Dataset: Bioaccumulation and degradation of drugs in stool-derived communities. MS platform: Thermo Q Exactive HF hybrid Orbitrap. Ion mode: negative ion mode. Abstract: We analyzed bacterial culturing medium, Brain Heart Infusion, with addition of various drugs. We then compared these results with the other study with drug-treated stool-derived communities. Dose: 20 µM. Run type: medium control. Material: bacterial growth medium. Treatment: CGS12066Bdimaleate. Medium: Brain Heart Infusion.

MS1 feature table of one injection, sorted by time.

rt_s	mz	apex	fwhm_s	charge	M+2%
171	423.152	2.1e5	2	-	-
171	313.152	1.9e5	2	-	-
171	576.254	1.6e5	2	-	-
172	210.992	1.2e6	3	-	-
172	547.227	1.0e6	2	2	-
172	228.064	8.7e5	2	-	-
172	276.120	5.8e5	4	-	-
172	511.097	5.7e5	2	-	-
172	385.173	4.2e5	2	-	-
172	122.071	3.7e5	2	-	-
172	499.180	1.9e5	2	-	-
172	500.284	1.9e5	2	-	-
172	622.222	1.6e5	2	-	-
172	341.109	1.4e6	2	1	-
172	589.211	1.3e6	2	-	-
172	377.086	1.0e6	2	1	30
172	558.216	1.0e6	2	-	-
172	545.184	9.4e5	2	1	-
172	431.104	9.1e5	2	1	-
172	729.232	7.9e5	2	-	-
172	722.301	6.9e5	2	1	-
172	250.093	5.8e5	3	-	-
172	598.285	5.8e5	2	-	-
172	459.045	5.3e5	2	1	-
172	415.231	4.8e5	2	-	-
172	414.200	3.8e5	2	-	-
172	401.168	3.3e5	2	-	-
172	166.062	2.9e5	2	-	-
172	358.173	2.7e5	2	-	-
172	311.038	2.3e5	2	-	-
172	168.043	2.3e5	2	-	-
172	304.145	2.2e5	2	-	-
172	592.211	2.1e5	2	-	-
172	521.173	1.9e5	2	-	-
172	519.195	1.7e5	1	-	-
172	475.131	1.7e5	2	-	-
172	441.035	1.5e5	2	-	-
172	320.146	1.5e5	2	-	-
173	403.184	1.5e6	3	1	-
173	354.178	9.3e5	2	-	-
